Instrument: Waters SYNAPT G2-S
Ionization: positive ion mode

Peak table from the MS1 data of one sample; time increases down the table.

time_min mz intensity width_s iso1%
3.62 567.125 9.4e3 17 27
3.62 225.110 9.3e3 20 -
3.62 130.050 6.4e3 17 -
3.62 531.162 4.3e3 17 -
3.62 129.067 4.3e3 17 -
3.62 527.132 3.8e3 25 29
3.62 411.199 3.5e3 20 -
3.70 170.060 1.9e5 12 -
3.70 272.185 1.1e4 17 -
3.70 115.055 8.4e3 17 -
3.70 471.219 7.4e3 17 23
3.70 133.102 4.7e3 17 -
3.76 483.146 5.5e4 20 21
3.76 267.122 2.6e4 17 -
3.76 130.066 2.5e4 20 -
3.76 307.115 8.5e3 17 -
3.76 207.101 7.2e3 20 -
3.76 249.111 5.8e3 33 -
3.76 231.101 3.8e3 17 -
3.76 203.107 3.8e3 37 -
3.76 469.202 3.7e3 37 -
3.84 383.131 2.7e4 12 20
3.84 302.196 1.5e4 15 -
3.84 372.238 1.1e4 20 -
3.84 481.131 9.7e3 17 24
3.84 473.199 6.6e3 15 -
3.84 358.223 6.1e3 20 -
3.84 165.055 4.3e3 24 -
3.84 223.096 3.6e3 15 -
3.84 313.162 3.5e3 20 -
3.90 131.050 1.1e5 25 -
3.90 103.055 6.9e4 25 -
3.90 425.143 1.1e4 17 26
3.90 118.066 8.8e3 20 -
3.90 233.117 5.9e3 17 -
3.90 407.132 5.0e3 17 23
3.90 225.110 4.9e3 17 -
3.90 443.154 4.0e3 20 -
3.90 263.089 3.7e3 17 -
3.96 387.079 1.8e4 24 -
3.96 332.243 8.9e3 20 -
3.96 185.115 7.7e3 15 -
3.96 193.121 3.8e3 15 -
4.04 160.043 5.1e4 12 -
4.04 273.076 4.9e4 12 -
4.04 114.038 2.4e4 12 -
4.04 354.227 5.0e3 17 -
4.04 409.147 3.9e3 40 -
4.18 211.094 1.3e4 12 -
4.18 265.105 1.2e4 17 11
4.18 161.060 7.2e3 20 -
4.18 326.196 6.9e3 17 -
4.23 451.193 1.0e4 20 -
4.23 333.131 6.9e3 13 -
4.23 548.270 3.7e3 20 -
4.31 369.111 1.6e6 12 17
4.31 325.122 1.4e6 12 15
4.31 160.043 7.7e5 12 6
4.31 351.101 1.4e5 12 16
4.31 114.038 8.3e4 12 6
4.31 279.116 6.2e4 12 17
4.31 347.103 6.2e4 12 16
4.31 174.059 4.6e4 12 -
4.31 391.093 3.4e4 12 -
4.31 193.097 2.3e4 12 -
4.31 257.059 1.7e4 12 -
4.31 229.064 1.7e4 15 -
4.31 269.126 1.2e4 12 -
4.31 333.090 1.1e4 12 -
4.31 210.076 5.4e3 12 -
4.31 305.099 4.3e3 28 -
4.31 397.146 3.6e3 24 -
4.37 130.066 5.3e4 12 -
4.37 274.201 4.4e4 20 -
4.37 128.053 1.4e4 12 -
4.37 176.071 1.3e4 24 -
4.37 355.173 6.1e3 25 -
4.37 306.137 5.0e3 20 -
4.43 293.147 9.3e5 15 -
4.43 369.152 3.7e5 12 15
4.43 271.165 3.5e5 15 -
4.43 130.050 7.2e4 15 -
4.43 328.212 4.5e4 15 -
4.43 129.066 3.6e4 15 -
4.43 147.077 3.5e4 15 6
4.43 311.149 2.7e4 12 19
4.43 125.097 2.5e4 15 -
4.43 295.152 1.5e4 15 -
4.43 253.155 1.1e4 20 -
4.43 142.123 1.1e4 20 -
4.43 135.117 8.3e3 12 -
4.43 265.143 7.8e3 20 -
4.43 107.086 6.1e3 24 -
4.43 283.154 4.5e3 37 -
4.43 267.120 4.5e3 24 -
4.51 429.173 2.0e5 20 17
4.51 371.166 1.2e4 17 17
4.51 253.142 1.2e4 24 -
4.51 203.070 8.9e3 17 -
4.51 223.073 8.8e3 21 -
